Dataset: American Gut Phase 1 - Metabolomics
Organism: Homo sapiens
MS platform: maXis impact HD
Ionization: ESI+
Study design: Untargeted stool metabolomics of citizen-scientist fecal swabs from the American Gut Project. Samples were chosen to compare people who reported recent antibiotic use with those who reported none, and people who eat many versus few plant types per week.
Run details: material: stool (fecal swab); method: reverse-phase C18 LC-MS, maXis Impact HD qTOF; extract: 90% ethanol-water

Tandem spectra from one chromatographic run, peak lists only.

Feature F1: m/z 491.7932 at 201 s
89.060 1.00 | 90.064 0.14 | 124.079 0.13 | 131.074 0.16 | 133.084 0.92 | 140.069 0.16 | 145.014 0.10 | 155.065 0.09 | 166.090 0.21 | 177.110 0.68 | 188.102 0.39 | 199.126 0.09 | 210.113 0.49 | 221.136 0.13 | 232.135 0.14 | 243.148 0.15 | 274.182 0.09 | 454.714 0.12 | 481.297 0.13 | 483.279 0.79 | 483.782 0.16 | 491.791 0.11

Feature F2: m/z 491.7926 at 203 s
89.060 0.79 | 133.084 1.00 | 144.079 0.29 | 155.097 0.23 | 166.092 0.24 | 168.104 0.23 | 175.091 0.14 | 177.107 0.49 | 188.099 0.18 | 199.098 0.23 | 210.116 0.45 | 217.107 0.19 | 221.144 0.26 | 232.130 0.57 | 254.140 0.35 | 276.152 0.22 | 463.774 0.16 | 480.810 0.24 | 481.311 0.16 | 483.280 0.98 | 483.779 0.37 | 489.270 0.15

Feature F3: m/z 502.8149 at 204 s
89.055 0.39 | 133.084 1.00 | 138.094 0.10 | 144.074 0.25 | 155.098 0.11 | 166.088 0.15 | 177.109 0.57 | 178.119 0.10 | 199.120 0.14 | 210.116 0.27 | 221.138 0.21 | 232.134 0.13 | 233.134 0.10 | 243.111 0.12 | 243.153 0.10 | 294.137 0.10 | 353.218 0.16 | 366.075 0.11 | 379.161 0.13 | 494.299 0.13 | 494.808 0.11 | 501.263 0.62

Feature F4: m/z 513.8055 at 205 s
89.060 1.00 | 111.042 0.12 | 131.068 0.15 | 133.085 1.00 | 144.077 0.59 | 177.110 0.18 | 188.104 0.27 | 199.125 0.15 | 210.112 0.19 | 221.136 0.58 | 232.134 0.27 | 254.140 0.22 | 283.167 0.27 | 313.912 0.14 | 461.799 0.18 | 481.807 0.13 | 494.302 0.16 | 502.817 0.49 | 505.291 0.87 | 505.806 0.13 | 506.291 0.27 | 511.197 0.13

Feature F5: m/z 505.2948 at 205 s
80.053 0.12 | 89.057 0.87 | 90.064 0.14 | 102.062 0.10 | 133.084 1.00 | 146.090 0.11 | 166.089 0.22 | 176.867 0.18 | 177.110 0.72 | 178.113 0.17 | 210.120 0.10 | 230.150 0.10 | 232.129 0.14 | 247.078 0.11 | 254.144 0.15 | 265.174 0.11 | 296.183 0.12 | 298.673 0.18 | 403.011 0.11 | 436.946 0.11 | 494.315 0.11 | 503.313 0.13

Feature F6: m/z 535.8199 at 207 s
89.059 0.51 | 107.083 0.21 | 133.085 1.00 | 166.091 0.57 | 188.103 0.34 | 193.049 0.37 | 210.111 0.21 | 221.140 0.24 | 232.126 0.61 | 265.164 0.24 | 287.137 0.22 | 299.136 0.27 | 315.156 0.23 | 383.752 0.23 | 505.286 0.23 | 510.037 0.23 | 524.835 0.40 | 525.322 0.38 | 525.827 0.25 | 527.303 1.00 | 527.804 0.74 | 528.329 0.24

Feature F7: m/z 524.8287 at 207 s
87.042 0.16 | 89.058 1.00 | 122.049 0.12 | 131.078 0.15 | 133.083 0.23 | 144.077 0.37 | 155.100 0.11 | 177.112 0.76 | 179.106 0.12 | 188.103 0.20 | 189.100 0.13 | 199.124 0.23 | 208.139 0.11 | 210.113 0.15 | 221.137 0.66 | 232.128 0.31 | 265.162 0.22 | 393.019 0.17 | 443.291 0.11 | 513.797 0.12 | 523.275 0.24 | 524.824 0.13

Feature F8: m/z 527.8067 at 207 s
87.042 0.08 | 89.061 0.27 | 131.069 0.19 | 133.085 1.00 | 144.077 0.16 | 166.090 0.10 | 177.111 0.15 | 188.103 0.12 | 210.117 0.11 | 230.119 0.08 | 274.186 0.11 | 287.182 0.14 | 295.689 0.10 | 333.805 0.11 | 368.173 0.08 | 410.051 0.09 | 461.008 0.08 | 471.079 0.08 | 502.801 0.08 | 516.302 0.14 | 525.287 0.18 | 525.442 0.08

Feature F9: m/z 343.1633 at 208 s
79.051 0.32 | 143.037 0.46 | 145.098 0.34 | 177.110 0.46 | 187.942 0.36 | 198.089 0.52 | 212.104 0.60 | 253.095 0.56 | 263.129 0.62 | 266.122 1.00 | 268.059 0.46 | 299.165 0.52 | 324.282 0.58 | 333.095 0.40 | 341.222 0.42

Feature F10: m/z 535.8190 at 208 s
89.056 0.77 | 133.088 0.80 | 177.109 1.00 | 193.055 0.65 | 200.162 0.28 | 210.115 0.24 | 218.097 0.26 | 221.139 0.37 | 229.069 0.24 | 232.131 0.29 | 242.094 0.25 | 254.139 0.39 | 418.068 0.26 | 439.083 0.25 | 495.245 0.29 | 517.320 0.31 | 525.341 0.51 | 527.302 0.86 | 527.813 0.52 | 533.343 0.33 | 533.842 0.31 | 535.823 0.53

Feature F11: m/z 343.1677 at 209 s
95.085 0.10 | 105.028 0.10 | 105.069 0.07 | 124.081 0.12 | 137.024 0.11 | 163.072 0.17 | 185.028 0.07 | 217.078 0.12 | 258.036 0.09 | 275.075 0.07 | 283.127 0.09 | 293.110 0.05 | 294.894 0.07 | 294.963 0.09 | 295.215 0.09 | 310.110 0.11 | 310.919 0.08 | 311.148 0.06 | 328.161 0.16 | 330.179 0.07 | 343.171 1.00

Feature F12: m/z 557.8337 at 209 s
102.068 0.46 | 133.084 0.70 | 144.075 0.61 | 177.109 0.40 | 210.114 0.33 | 221.136 0.66 | 230.116 0.30 | 233.056 0.34 | 289.125 0.30 | 314.168 0.36 | 353.222 0.30 | 361.177 0.32 | 442.066 0.37 | 478.276 0.31 | 527.240 0.32 | 538.338 0.53 | 546.843 0.39 | 547.350 0.33 | 549.316 0.44 | 550.320 0.50 | 555.853 0.41 | 557.830 1.00

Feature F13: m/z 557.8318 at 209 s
89.059 0.97 | 133.084 0.93 | 175.097 0.47 | 177.111 0.98 | 188.100 0.45 | 210.121 0.51 | 232.128 0.37 | 254.139 0.40 | 276.155 0.29 | 342.186 0.23 | 397.709 0.23 | 459.487 0.27 | 497.484 0.23 | 538.340 0.25 | 546.841 0.46 | 547.347 0.23 | 549.321 0.92 | 549.818 0.79 | 555.362 0.52 | 555.853 0.25 | 556.232 0.27 | 557.834 1.00

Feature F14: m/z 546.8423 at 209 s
87.044 0.14 | 89.058 0.33 | 117.090 0.17 | 133.085 1.00 | 166.090 0.17 | 175.100 0.11 | 177.111 0.32 | 187.802 0.11 | 188.109 0.15 | 208.137 0.17 | 218.185 0.12 | 221.137 0.26 | 233.052 0.11 | 241.075 0.12 | 243.153 0.11 | 262.129 0.11 | 276.158 0.12 | 363.175 0.13 | 377.956 0.11 | 471.185 0.11 | 497.109 0.13 | 532.063 0.11

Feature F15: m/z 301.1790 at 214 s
97.063 0.09 | 109.066 0.10 | 121.063 0.63 | 123.082 0.11 | 135.079 0.07 | 147.080 0.07 | 149.095 0.17 | 161.093 0.10 | 171.085 0.06 | 173.095 0.26 | 175.113 0.12 | 187.110 0.07 | 201.123 0.17 | 211.111 0.06 | 223.110 0.06 | 239.143 0.06 | 257.157 0.11 | 265.154 0.35 | 283.128 0.06 | 283.169 0.58 | 284.174 0.22 | 301.181 1.00

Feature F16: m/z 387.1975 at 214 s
87.042 0.07 | 116.988 0.10 | 120.079 0.08 | 124.039 0.07 | 129.050 0.09 | 133.090 0.10 | 145.100 0.09 | 153.090 0.10 | 159.114 0.09 | 173.137 0.09 | 205.192 0.10 | 221.157 0.09 | 226.099 0.08 | 317.176 0.11 | 334.202 0.09 | 342.129 0.13 | 346.179 0.08 | 351.197 0.08 | 370.856 0.09 | 384.257 0.07 | 385.342 0.12 | 387.200 1.00

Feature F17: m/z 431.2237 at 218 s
99.063 0.10 | 117.089 0.10 | 124.068 0.11 | 133.082 0.25 | 135.080 0.08 | 143.102 0.08 | 152.110 0.11 | 155.099 0.08 | 177.108 0.16 | 219.113 0.12 | 231.103 0.09 | 237.079 0.08 | 239.094 0.08 | 243.143 0.13 | 253.146 0.22 | 346.199 0.10 | 361.139 0.08 | 368.238 0.13 | 409.081 0.20 | 411.008 0.11 | 412.004 0.08 | 431.228 1.00

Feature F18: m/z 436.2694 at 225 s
83.083 0.07 | 92.055 0.06 | 97.062 0.07 | 99.081 0.08 | 107.088 0.05 | 113.094 0.06 | 123.054 0.75 | 124.037 1.00 | 124.059 0.06 | 132.096 0.05 | 133.098 0.05 | 171.099 0.08 | 230.867 0.07 | 277.216 0.10 | 278.217 0.09 | 292.030 0.05 | 323.128 0.05 | 376.176 0.05 | 399.843 0.08 | 401.143 0.07 | 434.265 0.06 | 436.271 0.21

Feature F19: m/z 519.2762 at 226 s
102.069 0.06 | 117.996 0.06 | 149.055 0.09 | 161.115 0.07 | 165.090 0.11 | 185.129 0.06 | 209.133 0.06 | 219.102 0.09 | 276.157 0.25 | 293.041 0.06 | 359.102 0.06 | 359.150 0.08 | 365.158 0.14 | 366.060 0.09 | 376.446 0.07 | 439.274 0.06 | 482.297 0.11 | 492.221 0.08 | 510.314 0.09 | 517.272 0.09 | 517.311 0.10 | 519.282 1.00

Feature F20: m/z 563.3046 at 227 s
133.081 0.07 | 140.958 0.08 | 157.111 0.06 | 166.087 0.09 | 215.104 0.09 | 237.099 0.07 | 262.080 0.06 | 284.090 0.06 | 298.177 0.08 | 298.982 0.07 | 304.200 0.06 | 337.122 0.06 | 394.205 0.06 | 398.141 0.07 | 413.073 0.08 | 415.253 0.11 | 419.116 0.07 | 506.661 0.06 | 536.237 0.09 | 547.959 0.09 | 561.300 0.12 | 563.299 1.00

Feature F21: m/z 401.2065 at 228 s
117.068 0.11 | 125.073 0.18 | 137.070 1.00 | 138.070 0.10 | 177.050 0.12 | 209.154 0.10 | 226.094 0.12 | 238.109 0.12 | 277.142 0.42 | 287.142 0.10 | 296.987 0.10 | 325.977 0.12 | 354.132 0.11 | 366.989 0.15 | 368.175 0.13 | 377.004 0.16 | 384.175 0.42 | 384.219 0.10 | 385.182 0.13 | 396.204 0.10 | 399.267 0.10 | 401.209 0.87

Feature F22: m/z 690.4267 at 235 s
87.040 0.08 | 135.086 0.12 | 138.093 0.08 | 215.125 0.60 | 216.128 0.16 | 259.154 0.18 | 277.171 0.08 | 288.035 0.07 | 290.090 0.09 | 310.242 0.08 | 347.193 0.07 | 375.241 0.12 | 404.961 0.09 | 409.093 0.08 | 423.517 0.10 | 489.817 0.11 | 531.289 0.08 | 539.314 0.09 | 546.996 0.09 | 673.411 0.13 | 678.667 0.09 | 690.430 1.00

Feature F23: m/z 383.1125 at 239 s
114.053 0.04 | 128.063 0.03 | 153.051 0.03 | 154.066 0.04 | 163.037 0.05 | 177.051 0.04 | 179.033 0.03 | 180.045 0.03 | 181.103 0.03 | 201.109 0.03 | 253.100 0.03 | 294.093 0.05 | 320.887 0.03 | 323.114 0.03 | 337.067 0.03 | 341.005 0.03 | 349.211 0.03 | 351.096 0.03 | 369.091 0.03 | 375.093 0.03 | 381.193 0.05 | 383.111 1.00

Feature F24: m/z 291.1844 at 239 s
95.052 0.07 | 133.090 0.08 | 143.106 0.07 | 161.132 0.09 | 199.121 0.09 | 200.126 0.09 | 202.079 0.09 | 212.023 0.07 | 232.096 0.07 | 234.151 0.06 | 247.024 0.11 | 254.984 0.07 | 255.179 0.06 | 267.038 0.06 | 268.917 0.08 | 289.109 0.07 | 291.187 1.00

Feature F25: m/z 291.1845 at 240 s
82.944 0.07 | 91.053 0.08 | 125.020 0.06 | 147.081 0.06 | 161.027 0.05 | 171.010 0.09 | 183.177 0.06 | 184.139 0.06 | 199.117 0.06 | 200.129 0.06 | 201.015 0.06 | 231.912 0.07 | 233.122 0.05 | 275.181 0.05 | 282.101 0.08 | 291.181 1.00

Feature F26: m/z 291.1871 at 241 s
91.052 0.18 | 153.059 0.04 | 170.124 0.05 | 184.929 0.04 | 191.170 0.03 | 200.129 0.05 | 210.217 0.06 | 228.097 0.08 | 229.128 0.06 | 232.155 0.07 | 233.108 0.06 | 247.089 0.08 | 253.032 0.03 | 255.098 0.06 | 264.965 0.08 | 278.059 0.04 | 279.032 0.05 | 288.089 0.06 | 291.186 1.00

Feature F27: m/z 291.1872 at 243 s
91.053 0.11 | 103.091 0.05 | 147.042 0.05 | 199.128 0.04 | 201.135 0.05 | 202.108 0.05 | 215.132 0.05 | 244.159 0.07 | 245.017 0.05 | 246.945 0.04 | 250.159 0.03 | 291.184 1.00

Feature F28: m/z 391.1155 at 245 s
118.060 0.10 | 124.134 0.06 | 160.123 0.11 | 161.101 0.09 | 167.145 0.06 | 172.993 0.10 | 207.012 0.07 | 232.962 0.07 | 234.917 0.05 | 247.099 0.09 | 247.906 0.08 | 266.061 0.11 | 269.142 0.08 | 273.102 0.10 | 344.191 0.07 | 355.169 0.08 | 355.280 0.18 | 357.273 0.09 | 373.155 0.06 | 373.289 0.06 | 374.174 0.06 | 391.117 1.00

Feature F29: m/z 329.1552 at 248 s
86.067 0.05 | 107.048 0.08 | 123.114 0.08 | 135.079 0.10 | 135.110 0.06 | 149.059 0.16 | 173.098 0.17 | 177.094 0.06 | 177.131 0.05 | 182.054 0.07 | 199.041 0.05 | 212.134 0.06 | 227.155 0.06 | 247.165 0.06 | 269.187 0.05 | 284.161 0.09 | 288.196 0.06 | 305.129 0.07 | 309.151 0.11 | 311.200 0.09 | 327.207 0.06 | 329.155 1.00

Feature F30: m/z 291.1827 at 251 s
81.069 0.74 | 91.053 1.00 | 106.063 0.48 | 141.115 0.40 | 149.131 0.60 | 153.087 0.60 | 199.119 0.40 | 250.097 0.55 | 254.218 0.57 | 273.188 0.38 | 285.132 0.52 | 287.079 0.55

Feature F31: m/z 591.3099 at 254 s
131.066 0.11 | 187.002 0.09 | 197.110 0.13 | 299.135 0.28 | 300.143 0.14 | 316.153 0.09 | 333.189 0.12 | 334.182 0.13 | 344.925 0.09 | 346.188 0.17 | 348.200 0.21 | 386.281 0.13 | 394.216 0.11 | 412.204 0.10 | 421.220 0.10 | 422.233 0.10 | 464.219 0.24 | 465.221 0.13 | 466.236 1.00 | 467.236 0.22 | 487.243 0.10 | 519.997 0.09

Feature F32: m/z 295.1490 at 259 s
95.085 0.16 | 97.062 0.10 | 117.068 0.10 | 127.114 0.09 | 129.142 0.08 | 132.058 0.08 | 135.049 0.10 | 135.115 0.11 | 150.056 0.08 | 153.124 0.08 | 192.037 0.10 | 235.130 0.11 | 236.178 0.09 | 250.094 0.09 | 252.907 0.10 | 257.191 0.08 | 275.158 0.14 | 280.075 0.10 | 292.104 0.08 | 292.231 0.11 | 293.148 0.11 | 295.148 1.00

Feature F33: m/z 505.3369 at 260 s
80.944 0.04 | 146.978 0.03 | 157.101 0.03 | 178.021 0.03 | 196.119 0.04 | 197.114 0.03 | 209.104 0.03 | 220.183 0.03 | 247.050 0.04 | 267.177 0.04 | 268.872 0.04 | 285.133 0.03 | 305.142 0.03 | 305.211 0.04 | 323.204 0.03 | 354.253 0.04 | 449.322 0.03 | 452.309 0.04 | 453.313 0.03 | 496.232 0.04 | 501.035 0.03 | 505.335 1.00

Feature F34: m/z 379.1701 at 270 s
93.065 0.06 | 99.080 0.07 | 135.973 0.05 | 139.076 0.06 | 161.129 0.07 | 177.059 0.04 | 177.122 0.05 | 199.109 0.04 | 237.152 0.07 | 245.107 0.04 | 263.125 0.05 | 279.158 0.04 | 301.141 0.05 | 319.149 0.16 | 352.931 0.05 | 355.218 0.04 | 359.154 0.04 | 361.233 0.05 | 363.212 0.06 | 376.027 0.07 | 377.231 0.08 | 379.174 1.00

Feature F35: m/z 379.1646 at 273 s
120.083 0.59 | 121.103 0.64 | 132.057 0.32 | 135.114 0.37 | 137.129 0.41 | 148.078 0.29 | 165.009 0.39 | 180.887 0.29 | 227.206 0.37 | 232.078 0.48 | 300.210 0.56 | 301.132 0.40 | 316.000 0.45 | 316.844 0.37 | 319.146 1.00 | 339.085 0.30 | 339.873 0.36 | 345.203 0.39 | 353.119 0.33 | 356.995 0.45 | 360.229 0.49 | 377.172 0.40

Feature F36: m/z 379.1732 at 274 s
79.050 0.11 | 94.069 0.08 | 117.066 0.08 | 121.098 0.68 | 122.109 0.15 | 132.088 0.09 | 139.111 0.18 | 155.065 0.09 | 177.128 0.28 | 193.083 0.08 | 237.144 0.12 | 238.155 0.08 | 241.140 0.20 | 257.029 0.08 | 259.129 0.13 | 261.152 0.13 | 290.122 0.08 | 301.160 0.26 | 319.148 0.36 | 323.153 0.12 | 362.244 0.08 | 379.169 1.00

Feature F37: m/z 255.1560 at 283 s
131.082 0.07 | 161.135 0.11 | 207.092 0.06 | 222.113 0.11 | 225.077 0.05 | 228.150 0.05 | 230.012 0.10 | 234.106 0.10 | 239.146 0.12 | 240.117 0.06 | 241.120 0.11 | 255.152 1.00

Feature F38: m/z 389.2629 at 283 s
97.064 0.10 | 109.064 0.17 | 121.063 0.05 | 123.076 0.06 | 145.099 0.05 | 149.095 0.05 | 163.114 0.05 | 175.111 0.06 | 183.118 0.08 | 199.151 0.08 | 213.163 0.06 | 235.170 0.05 | 293.189 0.08 | 309.223 0.07 | 323.234 0.45 | 324.239 0.11 | 333.219 0.08 | 351.232 0.28 | 369.242 1.00 | 370.245 0.34 | 387.254 0.53 | 389.265 0.14

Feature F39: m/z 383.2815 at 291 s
171.137 1.00 | 172.141 0.12 | 363.220 0.03 | 365.254 0.17 | 366.244 0.02

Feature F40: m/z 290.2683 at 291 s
106.085 0.06 | 109.101 0.12 | 165.025 0.10 | 171.145 0.05 | 190.098 0.06 | 211.028 0.05 | 213.143 0.07 | 229.174 0.06 | 237.121 0.06 | 241.051 0.08 | 242.244 0.17 | 272.270 0.08 | 273.262 0.06 | 290.271 1.00

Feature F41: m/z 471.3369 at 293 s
89.058 0.03 | 133.086 0.05 | 171.137 1.00 | 172.139 0.12 | 177.116 0.02 | 453.307 0.20 | 454.310 0.06 | 469.202 0.12 | 471.338 0.04

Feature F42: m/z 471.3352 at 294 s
89.060 0.04 | 133.089 0.03 | 147.114 0.03 | 171.103 0.04 | 171.137 1.00 | 172.142 0.11 | 453.306 0.16 | 454.305 0.06 | 469.202 0.04 | 471.330 0.04

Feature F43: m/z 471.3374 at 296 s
121.026 0.02 | 171.137 1.00 | 172.140 0.14 | 453.303 0.15 | 454.309 0.11 | 468.298 0.02 | 469.209 0.07 | 469.303 0.03

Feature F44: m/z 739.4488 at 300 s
89.056 0.02 | 149.054 0.02 | 171.137 0.04 | 172.139 0.04 | 215.169 0.02 | 340.152 0.01 | 361.100 0.01 | 397.196 0.02 | 443.188 0.02 | 521.654 0.02 | 543.193 0.02 | 613.361 0.02 | 613.545 0.02 | 714.266 0.01 | 716.950 0.02 | 735.480 0.02 | 735.562 0.01 | 736.289 0.02 | 736.548 0.01 | 736.626 0.02 | 737.394 0.03 | 739.446 1.00

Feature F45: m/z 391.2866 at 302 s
109.099 0.16 | 145.101 0.29 | 147.114 0.12 | 148.116 0.12 | 149.134 0.27 | 162.984 0.10 | 187.153 0.12 | 199.147 0.29 | 215.185 0.21 | 225.158 0.18 | 228.146 0.11 | 249.163 0.19 | 253.210 0.15 | 309.255 1.00 | 310.261 0.14 | 337.250 0.32 | 338.256 0.14 | 355.270 0.43 | 356.264 0.21 | 373.277 0.63 | 373.318 0.11 | 374.300 0.16

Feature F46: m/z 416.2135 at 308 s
91.053 0.02 | 107.085 0.04 | 111.044 0.02 | 119.084 1.00 | 120.088 0.12 | 129.051 0.03 | 135.080 0.11 | 147.064 0.04 | 281.136 0.03 | 391.148 0.03 | 409.159 0.04

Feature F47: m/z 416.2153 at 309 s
107.086 0.02 | 117.068 0.02 | 119.085 1.00 | 120.087 0.14 | 129.053 0.05 | 135.078 0.15 | 281.135 0.03 | 409.152 0.03 | 416.211 0.02

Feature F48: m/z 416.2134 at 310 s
91.042 0.03 | 91.054 0.05 | 107.080 0.04 | 119.085 1.00 | 120.088 0.12 | 129.058 0.06 | 135.055 0.03 | 135.080 0.36 | 135.111 0.03 | 150.104 0.03 | 157.053 0.03 | 203.142 0.05 | 221.154 0.04 | 241.176 0.03 | 271.200 0.04 | 362.225 0.04 | 373.130 0.06 | 387.147 0.04 | 402.707 0.03 | 413.250 0.03 | 414.214 0.03 | 416.208 0.04

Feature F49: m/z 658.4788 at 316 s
115.073 0.22 | 117.089 1.00 | 118.095 0.21 | 136.994 0.12 | 161.130 0.11 | 175.131 0.88 | 176.143 0.15 | 217.107 0.10 | 231.154 0.09 | 233.171 0.37 | 234.186 0.13 | 248.060 0.09 | 258.994 0.08 | 291.208 0.20 | 349.254 0.08 | 386.086 0.09 | 407.302 0.10 | 428.138 0.08 | 569.232 0.10 | 595.265 0.10 | 655.315 0.11 | 658.482 0.15

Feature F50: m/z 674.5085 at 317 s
99.081 0.31 | 101.098 0.67 | 114.059 0.35 | 117.091 0.89 | 135.114 0.35 | 142.942 0.29 | 175.135 0.72 | 207.097 0.44 | 247.142 0.31 | 339.247 0.41 | 349.257 0.47 | 357.081 0.35 | 357.147 0.93 | 357.226 0.31 | 358.161 0.42 | 359.151 0.81 | 364.201 0.49 | 407.296 0.35 | 571.808 0.38 | 613.349 0.44 | 615.231 0.33 | 657.487 1.00

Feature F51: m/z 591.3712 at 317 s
98.982 0.07 | 118.084 0.07 | 147.113 0.07 | 169.096 0.06 | 177.004 0.08 | 177.048 0.06 | 217.137 0.08 | 231.132 0.07 | 233.175 0.06 | 389.118 0.06 | 391.172 0.05 | 418.327 0.06 | 461.214 0.07 | 489.089 0.06 | 506.254 0.06 | 541.086 0.06 | 545.284 0.08 | 545.375 0.07 | 554.976 0.06 | 583.314 0.06 | 589.359 0.08 | 591.367 1.00

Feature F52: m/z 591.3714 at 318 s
95.085 0.06 | 104.105 0.05 | 130.083 0.06 | 135.097 0.05 | 149.132 0.05 | 161.142 0.09 | 269.206 0.04 | 273.191 0.08 | 279.171 0.06 | 285.203 0.05 | 298.173 0.06 | 310.136 0.04 | 320.103 0.04 | 392.236 0.04 | 410.183 0.05 | 473.296 0.05 | 487.548 0.04 | 546.257 0.05 | 572.648 0.06 | 582.364 0.06 | 589.519 0.04 | 591.370 1.00

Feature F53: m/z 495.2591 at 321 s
95.086 0.08 | 121.100 0.09 | 133.107 0.07 | 147.116 0.08 | 175.113 0.09 | 175.146 0.17 | 177.101 0.07 | 197.157 0.10 | 205.123 0.10 | 313.179 0.15 | 313.217 0.07 | 315.189 0.07 | 375.213 0.29 | 377.197 0.07 | 423.322 0.08 | 433.216 0.08 | 435.239 0.17 | 436.232 0.11 | 437.207 0.13 | 437.248 0.11 | 493.247 0.17 | 495.253 1.00

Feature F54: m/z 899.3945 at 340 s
119.087 0.10 | 155.087 0.12 | 181.103 0.11 | 219.117 0.13 | 277.189 0.16 | 390.188 0.11 | 398.236 0.11 | 415.219 0.10 | 457.973 0.10 | 483.253 0.11 | 659.305 0.16 | 719.321 0.12 | 722.399 0.13 | 764.521 0.10 | 779.374 0.15 | 802.549 0.11 | 839.363 0.36 | 895.282 0.14 | 895.374 0.11 | 896.401 0.23 | 897.420 0.37 | 899.397 1.00

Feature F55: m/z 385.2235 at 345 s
85.063 0.56 | 104.058 0.34 | 109.102 0.48 | 121.101 0.37 | 158.107 0.40 | 177.094 0.45 | 187.144 0.37 | 189.123 0.44 | 207.165 0.45 | 244.142 0.47 | 295.216 0.40 | 296.239 0.56 | 308.057 0.42 | 312.791 0.29 | 314.302 0.40 | 338.339 0.27 | 343.212 0.27 | 357.186 0.34 | 367.221 0.52 | 383.140 0.37 | 383.238 0.34 | 383.285 1.00

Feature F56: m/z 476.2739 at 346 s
85.103 0.05 | 107.084 0.03 | 165.094 0.11 | 271.179 0.03 | 279.217 0.03 | 313.217 0.03 | 313.275 0.15 | 314.278 0.06 | 353.240 0.04 | 363.259 0.03 | 409.119 0.03 | 415.223 0.12 | 415.259 0.03 | 416.220 0.06 | 420.363 0.04 | 433.235 0.45 | 434.243 0.09 | 451.744 0.05 | 454.163 0.06 | 473.281 0.04 | 473.370 0.05 | 476.277 1.00

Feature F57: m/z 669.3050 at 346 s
145.099 0.04 | 157.099 0.04 | 199.151 0.04 | 211.149 0.04 | 227.178 0.21 | 245.189 0.04 | 287.199 0.06 | 289.145 0.04 | 309.180 0.05 | 312.991 0.04 | 489.247 0.04 | 490.244 0.06 | 549.259 0.06 | 550.273 0.05 | 607.313 0.05 | 609.279 0.17 | 610.290 0.05 | 622.897 0.06 | 665.441 0.05 | 666.448 0.05 | 667.332 0.27 | 669.313 1.00

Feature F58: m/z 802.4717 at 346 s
120.962 0.05 | 135.119 0.04 | 176.982 0.04 | 199.167 0.04 | 313.270 0.08 | 314.271 0.10 | 403.246 0.03 | 407.078 0.04 | 415.200 0.03 | 416.229 0.06 | 433.233 0.52 | 435.238 0.08 | 443.054 0.03 | 452.198 0.03 | 452.232 0.04 | 454.301 0.06 | 476.215 0.03 | 476.273 1.00 | 477.273 0.23 | 494.333 0.03 | 681.411 0.05 | 715.004 0.04

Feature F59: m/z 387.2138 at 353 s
119.090 0.03 | 120.050 0.03 | 133.063 0.03 | 203.171 0.03 | 219.119 0.03 | 241.019 0.03 | 251.132 0.04 | 286.149 0.03 | 322.305 0.03 | 341.191 0.03 | 351.201 0.03 | 352.137 0.03 | 363.220 0.04 | 369.170 0.03 | 369.206 0.07 | 370.223 0.03 | 371.198 0.04 | 377.019 0.03 | 384.118 0.03 | 385.175 0.15 | 385.257 0.07 | 387.216 1.00

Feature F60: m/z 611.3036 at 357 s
87.043 0.04 | 131.082 0.04 | 135.118 0.04 | 159.118 0.04 | 173.134 0.05 | 229.188 0.03 | 371.227 0.04 | 431.235 0.06 | 432.255 0.03 | 433.249 0.02 | 447.242 0.02 | 489.280 0.04 | 491.262 0.12 | 492.266 0.05 | 548.293 0.03 | 549.292 0.04 | 550.309 0.03 | 551.282 0.23 | 552.287 0.06 | 608.308 0.03 | 609.324 0.21 | 611.305 1.00

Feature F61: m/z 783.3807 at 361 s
379.224 0.09 | 387.215 0.19 | 419.194 0.09 | 421.243 0.16 | 481.295 0.13 | 483.277 0.13 | 541.308 0.13 | 543.309 0.10 | 602.275 0.11 | 603.305 0.11 | 603.352 0.10 | 663.333 0.11 | 719.367 0.09 | 721.379 0.16 | 723.377 0.19 | 724.343 0.10 | 724.374 0.13 | 761.429 0.15 | 779.391 0.16 | 780.437 0.22 | 781.400 0.77 | 783.386 1.00

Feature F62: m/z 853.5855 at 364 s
117.088 0.05 | 153.072 0.03 | 177.134 0.04 | 191.149 0.05 | 205.196 0.03 | 246.062 0.04 | 248.997 0.03 | 388.219 0.05 | 411.246 0.03 | 490.280 0.05 | 667.409 0.04 | 670.299 0.04 | 673.371 0.05 | 789.698 0.03 | 791.382 0.04 | 793.366 0.04 | 849.423 0.05 | 849.648 0.04 | 850.341 0.03 | 850.510 0.04 | 850.626 0.05 | 853.589 1.00

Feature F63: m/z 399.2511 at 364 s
93.067 0.08 | 101.093 0.10 | 149.093 0.14 | 150.094 0.08 | 155.112 0.07 | 177.125 0.10 | 199.071 0.82 | 220.205 0.07 | 221.084 0.08 | 257.130 0.09 | 264.269 0.10 | 281.134 0.09 | 292.060 0.08 | 299.158 1.00 | 346.213 0.07 | 349.658 0.08 | 355.195 0.07 | 381.255 0.12 | 386.998 0.07 | 397.200 0.16 | 397.252 0.10 | 399.252 0.69
